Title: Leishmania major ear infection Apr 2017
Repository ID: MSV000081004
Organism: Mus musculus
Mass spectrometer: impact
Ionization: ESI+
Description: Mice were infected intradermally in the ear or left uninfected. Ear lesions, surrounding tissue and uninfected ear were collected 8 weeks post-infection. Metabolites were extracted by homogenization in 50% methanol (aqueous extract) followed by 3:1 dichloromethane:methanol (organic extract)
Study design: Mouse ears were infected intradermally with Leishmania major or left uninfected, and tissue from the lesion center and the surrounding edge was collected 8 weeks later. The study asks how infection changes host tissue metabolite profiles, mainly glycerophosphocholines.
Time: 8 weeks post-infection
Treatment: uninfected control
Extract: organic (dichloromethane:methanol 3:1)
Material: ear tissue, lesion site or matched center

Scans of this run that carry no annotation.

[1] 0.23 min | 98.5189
79.028 6
81.942 11
87.012 100
90.955 51
93.038 15
94.994 15
95.013 15
96.018 65

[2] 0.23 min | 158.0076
79.006 22
97.012 31
104.003 16
106.998 19
108.964 9
125.009 9
133.985 39
140.148 18
142.990 100
152.960 16

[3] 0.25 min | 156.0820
82.060 17
83.068 38
84.087 6
93.051 13
95.067 6
110.078 100
111.060 6
140.147 14
156.079 7

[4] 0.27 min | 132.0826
86.103 20
87.061 17
87.086 7
90.061 100
91.063 6
102.097 5
114.071 7
132.082 79

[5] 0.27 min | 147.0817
84.052 100
84.088 66
85.055 5
130.056 16
130.093 6

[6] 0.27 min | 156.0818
82.059 26
83.067 67
93.034 5
93.051 37
95.067 13
110.077 100
140.147 14
156.083 17

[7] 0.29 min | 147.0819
84.052 100
84.088 51
130.055 15

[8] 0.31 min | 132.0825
84.969 4
86.068 3
86.082 3
86.104 64
87.061 7
87.085 3
90.062 69
91.066 4
114.072 7
132.082 100

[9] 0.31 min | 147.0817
84.052 100
84.088 39
102.061 5
130.056 24
130.094 4

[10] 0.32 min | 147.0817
84.052 100
84.088 30
130.056 22

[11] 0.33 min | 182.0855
86.104 8
91.061 100
95.056 36
107.056 13
113.969 7
119.055 48
123.049 52
136.081 63
147.053 9
165.059 9

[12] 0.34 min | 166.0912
79.063 4
84.967 9
93.077 11
103.061 33
105.050 4
120.087 100
121.090 9

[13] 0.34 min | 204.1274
76.048 7
84.052 32
84.085 8
84.967 17
85.036 100
86.038 6
162.007 5
174.992 11
191.008 7
204.127 16

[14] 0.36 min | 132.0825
84.052 6
84.967 9
85.055 21
86.103 100
87.062 11
87.087 13
90.062 66
102.099 4
114.072 6
132.082 70

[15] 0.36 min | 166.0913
84.968 13
91.061 9
93.078 7
95.057 6
103.061 30
105.051 5
120.087 100
121.091 8

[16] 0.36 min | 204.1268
84.050 44
84.968 52
85.036 100
102.977 22
140.006 26
144.110 14
158.974 14
160.989 14
190.998 16
204.127 66

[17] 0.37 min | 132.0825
84.051 7
84.967 21
85.054 15
86.103 100
87.062 8
87.089 5
87.106 6
90.062 70
114.070 5
132.082 50

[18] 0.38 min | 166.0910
79.061 6
84.967 18
91.060 4
93.077 8
103.060 29
105.053 7
120.087 100
121.091 12

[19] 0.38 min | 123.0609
78.042 7
80.057 74
86.962 5
94.053 5
95.056 15
96.051 16
97.019 5
104.002 5
105.049 6
123.061 100

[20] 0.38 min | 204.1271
84.052 15
84.967 34
85.035 100
102.975 12
106.961 11
120.987 10
154.979 10
158.998 10
160.991 14
188.977 11

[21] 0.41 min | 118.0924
84.094 8
84.967 52
92.057 6
94.997 6
97.002 13
102.972 18
103.060 58
104.003 81
105.052 14
118.092 100

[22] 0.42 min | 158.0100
79.005 43
84.968 67
94.999 17
102.976 25
104.004 25
106.971 23
124.981 27
133.985 100
134.985 17
142.990 98

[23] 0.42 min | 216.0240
84.050 55
84.967 100
100.999 16
119.009 17
140.006 25
158.018 17
158.995 28
160.048 20
174.994 24
184.974 24

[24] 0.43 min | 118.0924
76.935 14
77.987 13
84.965 34
91.060 22
94.999 16
103.061 30
104.004 100
105.012 19
105.049 15
118.092 76

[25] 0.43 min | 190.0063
84.052 49
84.968 100
122.963 35
130.054 21
140.974 17
158.015 18
158.996 51
174.977 38
175.983 20
176.025 19

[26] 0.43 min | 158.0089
79.007 10
84.047 16
84.967 52
104.005 12
124.979 13
125.009 12
125.122 10
133.986 66
142.989 100
152.958 16

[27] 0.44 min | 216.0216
84.968 100
100.998 22
102.981 18
140.010 18
158.993 30
168.982 26
174.997 18
183.022 19
193.007 22
211.016 19

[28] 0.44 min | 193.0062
84.087 18
84.968 100
86.106 21
100.997 50
102.976 27
133.013 20
136.938 27
147.004 18
170.968 15
188.975 23

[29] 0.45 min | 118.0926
81.987 12
84.968 53
91.061 27
94.998 45
97.002 18
103.061 22
104.003 56
105.009 12
113.013 13
118.093 100

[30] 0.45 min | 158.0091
79.004 16
84.967 14
97.012 26
104.001 15
107.000 13
124.983 12
125.009 17
133.985 100
142.989 98
143.993 17
